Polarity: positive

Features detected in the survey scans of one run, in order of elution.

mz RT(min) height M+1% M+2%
688.650 16.38 9.6e1 - -
623.616 16.38 8.7e1 - -
641.556 16.38 8.7e1 - -
541.434 16.38 8.6e1 - -
426.399 16.38 7.5e1 - -
471.365 16.38 6.5e1 - -
890.671 16.38 6.3e1 - -
393.317 16.38 6.0e1 - -
291.251 16.38 5.6e1 - -
747.524 16.38 5.3e1 - -
947.497 16.38 5.3e1 - -
186.986 16.38 4.9e1 - -
417.315 16.38 4.1e1 - -
553.536 16.39 1.6e2 - -
491.415 16.39 1.3e2 - -
595.593 16.39 1.2e2 - -
483.450 16.39 1.1e2 - -
527.416 16.39 8.9e1 - -
377.296 16.39 8.7e1 - -
597.487 16.39 8.3e1 - -
409.351 16.39 6.9e1 - -
820.461 16.39 6.2e1 - -
659.623 16.39 5.5e1 - -
704.513 16.39 5.1e1 - -
549.506 16.40 1.7e2 - -
547.486 16.40 1.6e2 - -
587.500 16.40 1.5e2 - -
498.398 16.40 1.4e2 - -
640.571 16.40 1.3e2 - -
503.424 16.40 1.2e2 - -
499.396 16.40 1.1e2 - -
649.622 16.40 9.9e1 - -
443.333 16.40 8.4e1 - -
429.313 16.40 7.0e1 - -
624.520 16.40 6.9e1 - -
409.356 16.40 6.8e1 - -
415.302 16.40 6.4e1 - -
143.964 16.40 6.3e1 - -
368.315 16.40 5.7e1 - -
352.304 16.40 5.5e1 - -
653.663 16.40 4.5e1 - -
837.578 16.41 1.6e2 - -
401.285 16.41 1.5e2 - -
454.368 16.41 1.4e2 - -
445.323 16.41 1.4e2 - -
477.407 16.41 1.3e2 - -
490.422 16.41 1.3e2 - -
531.457 16.41 1.3e2 - -
516.445 16.41 1.2e2 - -
462.393 16.41 9.4e1 - -
448.383 16.41 8.9e1 - -
273.166 16.41 8.8e1 - -
500.406 16.41 8.6e1 - -
846.643 16.41 6.4e1 - -
336.295 16.41 6.0e1 - -
389.288 16.41 5.8e1 - -
628.186 16.41 3.8e1 - -
636.621 16.41 1.6e2 - -
493.440 16.41 1.4e2 - -
543.445 16.41 1.3e2 - -
545.466 16.41 1.3e2 - -
726.632 16.41 1.0e2 - -
712.618 16.41 9.4e1 - -
659.510 16.41 8.6e1 - -
448.374 16.41 8.3e1 - -
446.354 16.41 7.9e1 - -
486.395 16.41 7.1e1 - -
313.238 16.41 6.3e1 - -
542.436 16.42 1.7e2 - -
498.491 16.42 1.4e2 - -
509.474 16.42 1.3e2 - -
465.403 16.42 1.2e2 - -
660.628 16.42 1.2e2 67 -
513.407 16.42 1.0e2 - -
366.316 16.42 9.9e1 - -
643.558 16.42 9.7e1 - -
473.372 16.42 9.2e1 - -
380.320 16.42 8.8e1 - -
667.562 16.42 7.7e1 - -
569.465 16.42 7.7e1 - -
853.555 16.42 6.2e1 - -
427.387 16.42 5.5e1 - -
716.690 16.42 5.3e1 - -
642.578 16.43 1.5e2 - -
626.557 16.43 1.5e2 - -
595.583 16.43 1.4e2 - -
619.584 16.43 1.4e2 - -
479.427 16.43 1.3e2 - -
555.554 16.43 1.2e2 - -
557.460 16.43 1.2e2 - -
357.264 16.43 1.1e2 - -
476.411 16.43 1.1e2 - -
657.570 16.43 9.4e1 - -
678.660 16.43 8.9e1 - -
692.683 16.43 8.4e1 - -
420.352 16.43 5.6e1 - -
716.549 16.43 5.5e1 - -
676.640 16.44 1.2e2 - -
423.354 16.44 1.2e2 - -
453.405 16.44 1.1e2 - -
699.594 16.44 8.5e1 - -
403.301 16.44 5.9e1 - -
705.688 16.44 4.6e1 - -
793.555 16.45 1.7e2 53 33
612.529 16.45 1.7e2 - -
662.634 16.45 1.6e2 - -
644.596 16.45 1.5e2 - -
636.632 16.45 1.5e2 - -
658.498 16.45 1.3e2 - -
587.515 16.45 1.2e2 - -
437.375 16.45 1.1e2 - -
439.386 16.45 9.6e1 - -
394.345 16.45 7.6e1 - -
365.292 16.45 5.2e1 - -
650.642 16.46 1.5e2 - -
102.084 16.46 7.5e1 - -
103.959 16.46 6.5e1 - -
599.515 16.46 1.2e2 - -
688.660 16.46 9.7e1 - -
489.408 16.46 9.1e1 - -
659.519 16.46 8.9e1 - -
758.594 16.46 8.4e1 - -
696.629 16.46 7.5e1 - -
765.503 16.46 6.7e1 52 -
429.310 16.46 6.0e1 - -
728.576 16.46 5.4e1 - -
369.321 16.46 5.2e1 - -
378.305 16.46 4.2e1 - -
416.309 16.46 3.8e1 - -
749.528 16.47 1.7e2 53 -
526.530 16.47 1.4e2 - -
633.596 16.47 1.4e2 - -
575.523 16.47 1.2e2 - -
638.647 16.47 1.1e2 - -
645.593 16.47 1.0e2 - -
473.364 16.47 1.0e2 - -
758.585 16.47 1.0e2 58 -
422.368 16.47 8.8e1 - -
421.349 16.47 7.9e1 - -
393.313 16.47 7.9e1 - -
554.439 16.47 7.5e1 - -
679.662 16.47 6.6e1 - -
489.332 16.47 5.8e1 - -
834.636 16.47 5.5e1 - -
395.341 16.47 4.2e1 - -
761.585 16.47 4.0e1 - -
642.567 16.48 1.6e2 - -
497.476 16.48 1.0e2 - -
515.424 16.48 1.0e2 - -
597.492 16.48 8.0e1 - -
672.508 16.48 8.0e1 - -
702.679 16.48 6.8e1 - -
434.363 16.48 6.0e1 - -
718.696 16.48 5.7e1 - -
675.523 16.48 5.1e1 - -
349.292 16.48 4.7e1 - -
454.373 16.49 1.6e2 - -
624.629 16.49 1.3e2 - -
555.566 16.49 9.0e1 - -
660.483 16.49 6.8e1 - -
653.553 16.49 6.5e1 - -
725.602 16.49 5.7e1 - -
920.698 16.49 5.6e1 - -
427.393 16.49 5.2e1 - -
284.296 16.49 4.9e1 - -
353.293 16.49 4.6e1 - -
609.285 16.50 1.1e2 - -
698.609 16.50 9.8e1 - -
367.305 16.50 7.8e1 - -
429.313 16.50 6.4e1 - -
687.549 16.50 4.8e1 - -
402.292 16.50 4.7e1 - -
926.260 16.50 4.2e1 - -
705.510 16.51 1.7e2 - -
702.535 16.51 1.6e2 59 -
615.516 16.51 1.6e2 - -
587.499 16.51 1.4e2 - -
583.583 16.51 1.1e2 - -
635.615 16.51 1.0e2 - -
678.673 16.51 9.9e1 - -
556.568 16.51 8.0e1 - -
727.596 16.51 7.7e1 - -
570.584 16.51 7.2e1 - -
567.434 16.51 6.4e1 - -
511.393 16.51 6.1e1 - -
417.309 16.51 5.6e1 - -
458.361 16.51 5.4e1 - -
658.509 16.51 1.7e2 - -
595.579 16.51 1.4e2 - -
598.517 16.51 1.3e2 - -
516.442 16.51 1.3e2 - -
658.607 16.51 1.1e2 - -
625.627 16.51 6.9e1 - -
706.522 16.51 6.8e1 - -
675.648 16.51 5.6e1 - -
457.358 16.51 5.4e1 - -
382.331 16.51 4.8e1 - -
444.339 16.51 4.7e1 - -
619.577 16.52 1.3e2 - -
671.558 16.52 1.3e2 - -
513.412 16.52 1.0e2 - -
688.647 16.52 1.0e2 - -
672.634 16.52 8.3e1 - -
471.356 16.52 7.5e1 - -
273.170 16.52 7.0e1 - -
644.481 16.52 6.8e1 - -
706.709 16.52 5.8e1 - -
927.249 16.52 5.5e1 - -
413.280 16.52 4.2e1 - -
661.493 16.53 1.5e2 - -
509.477 16.53 1.4e2 - -
379.303 16.53 1.4e2 - -
571.463 16.53 1.4e2 - -
735.452 16.53 1.2e2 - -
433.345 16.53 6.8e1 - -
420.357 16.53 5.3e1 - -
662.643 16.54 1.6e2 - -
523.493 16.54 1.5e2 - -
584.498 16.54 1.4e2 - -
509.470 16.54 1.4e2 - -
479.425 16.54 1.3e2 - -
527.428 16.54 1.2e2 - -
540.437 16.54 9.3e1 - -
483.462 16.54 8.1e1 - -
426.394 16.54 7.9e1 - -
713.576 16.54 7.4e1 - -
456.442 16.54 6.6e1 - -
355.297 16.54 6.6e1 - -
412.376 16.54 6.3e1 - -
354.289 16.54 6.1e1 - -
924.246 16.54 5.6e1 - -
768.650 16.54 5.4e1 - -
324.327 16.54 5.0e1 - -
603.538 16.55 1.5e2 - -
539.526 16.55 1.5e2 - -
465.405 16.55 1.3e2 - -
477.404 16.55 1.3e2 - -
498.390 16.55 1.3e2 - -
491.421 16.55 1.3e2 - -
660.631 16.55 1.2e2 - -
627.521 16.55 1.1e2 - -
559.488 16.55 1.0e2 - -
696.614 16.55 9.6e1 - -
641.537 16.55 9.2e1 - -
394.340 16.55 8.3e1 - -
415.301 16.55 7.9e1 - -
527.534 16.55 6.8e1 - -
716.694 16.55 6.7e1 - -
408.356 16.55 6.5e1 - -
338.339 16.55 4.5e1 - -
553.541 16.56 1.6e2 - -
628.562 16.56 1.5e2 - -
512.404 16.56 1.2e2 - -
655.565 16.56 9.0e1 - -
380.324 16.56 8.9e1 - -
649.630 16.56 8.6e1 - -
682.615 16.56 7.9e1 - -
446.352 16.56 7.5e1 - -
405.319 16.56 5.7e1 - -
498.498 16.57 1.3e2 - -
464.419 16.57 1.3e2 - -
654.570 16.57 1.0e2 - -
425.380 16.57 9.1e1 - -
368.308 16.57 5.2e1 - -
755.649 16.57 3.8e1 - -
530.455 16.57 1.4e2 - -
449.375 16.57 1.1e2 - -
468.447 16.57 1.1e2 - -
436.377 16.57 9.6e1 - -
513.401 16.57 9.3e1 - -
555.440 16.57 8.5e1 - -
541.541 16.57 7.9e1 - -
616.446 16.57 7.8e1 - -
392.306 16.57 7.0e1 - -
407.335 16.57 5.7e1 - -
395.334 16.57 5.3e1 - -
545.457 16.58 1.3e2 - -
527.431 16.58 1.2e2 - -
625.196 16.58 1.1e2 - -
582.485 16.58 1.1e2 - -
668.197 16.58 1.1e2 - -
669.196 16.58 9.9e1 - -
732.714 16.58 4.3e1 - -
624.192 16.59 1.6e2 - -
631.560 16.59 1.4e2 - -
479.418 16.59 1.3e2 - -
664.656 16.59 1.1e2 - -
667.185 16.59 1.1e2 - -
470.457 16.59 9.1e1 - -
541.440 16.59 8.8e1 - -
626.190 16.59 8.2e1 51 -
747.556 16.59 6.3e1 - -
542.552 16.59 5.6e1 - -
530.444 16.60 1.7e2 - -
667.577 16.60 9.9e1 - -
345.243 16.60 5.3e1 - -
500.517 16.60 4.6e1 - -
644.591 16.61 1.5e2 - -
567.560 16.61 1.4e2 - -
544.475 16.61 1.4e2 - -
450.397 16.61 1.3e2 - -
473.375 16.61 1.1e2 - -
597.597 16.61 8.0e1 - -
527.526 16.61 6.2e1 - -
615.172 16.61 5.6e1 - -
681.552 16.61 5.5e1 - -
920.689 16.61 4.2e1 - -
636.625 16.62 1.7e2 53 -
463.393 16.62 1.3e2 - -
547.493 16.62 1.1e2 - -
658.618 16.62 1.1e2 - -
677.630 16.62 8.7e1 - -
666.673 16.62 6.4e1 - -
653.668 16.62 3.9e1 - -
607.579 16.62 1.7e2 - -
396.337 16.62 1.4e2 - -
643.553 16.62 1.1e2 - -
397.334 16.62 9.2e1 - -
488.408 16.62 8.8e1 - -
680.679 16.62 8.2e1 - -
605.570 16.63 1.6e2 - -
451.394 16.63 1.3e2 - -
486.393 16.63 1.2e2 - -
439.388 16.63 9.7e1 - -
419.346 16.63 9.6e1 - -
690.668 16.63 8.9e1 - -
569.577 16.63 8.5e1 - -
457.349 16.63 6.4e1 - -
611.621 16.63 6.0e1 - -
313.235 16.63 5.4e1 - -
500.408 16.63 5.2e1 - -
668.603 16.64 9.9e1 - -
689.640 16.64 6.8e1 - -
727.613 16.64 6.0e1 - -
789.598 16.64 4.7e1 - -
497.383 16.64 4.5e1 - -
481.435 16.65 1.5e2 - -
589.535 16.65 1.4e2 - -
415.295 16.65 9.3e1 - -
583.589 16.65 8.6e1 - -
470.467 16.65 7.2e1 - -
728.574 16.65 7.0e1 - -
716.543 16.65 6.4e1 - -
542.556 16.65 6.3e1 - -
570.594 16.65 5.3e1 - -
442.423 16.65 4.8e1 - -
837.592 16.65 4.6e1 - -
547.483 16.66 1.5e2 - -
436.379 16.66 1.4e2 - -
447.353 16.66 1.3e2 - -
610.615 16.66 1.3e2 - -
584.490 16.66 1.2e2 - -
751.487 16.66 1.1e2 - -
502.418 16.66 1.0e2 - -
422.357 16.66 1.0e2 - -
261.150 16.66 9.6e1 - -
726.620 16.66 9.5e1 - -
501.397 16.66 9.5e1 - -
474.397 16.66 8.4e1 - -
798.583 16.66 8.3e1 - -
456.437 16.66 7.4e1 - -
381.318 16.66 7.4e1 - -
533.364 16.66 7.1e1 - -
421.355 16.66 6.8e1 - -
750.512 16.66 6.5e1 - -
409.353 16.66 5.7e1 - -
291.254 16.66 5.5e1 - -
675.648 16.66 4.9e1 - -
734.718 16.66 4.5e1 - -
353.296 16.66 4.4e1 - -
113.134 16.66 3.9e1 - -
640.583 16.67 1.5e2 - -
477.405 16.67 1.3e2 - -
638.643 16.67 1.1e2 - -
429.240 16.67 1.1e2 - -
476.411 16.67 1.0e2 - -
643.562 16.67 9.5e1 - -
459.347 16.67 9.4e1 - -
501.403 16.67 8.5e1 - -
616.456 16.67 8.1e1 - -
665.649 16.67 7.0e1 - -
716.687 16.67 5.5e1 - -
385.296 16.67 5.3e1 - -
442.349 16.67 5.2e1 - -
589.527 16.68 1.5e2 - -
670.578 16.68 1.4e2 - -
533.473 16.68 1.2e2 - -
449.376 16.68 1.1e2 - -
598.509 16.68 1.0e2 - -
497.472 16.68 9.6e1 - -
672.636 16.68 8.1e1 - -
397.337 16.68 7.6e1 - -
674.510 16.68 4.4e1 - -
445.322 16.68 1.5e2 - -
451.387 16.68 1.4e2 - -
479.425 16.68 1.3e2 - -
487.378 16.68 1.3e2 - -
437.378 16.68 1.2e2 - -
473.368 16.68 1.2e2 - -
467.425 16.68 1.1e2 - -
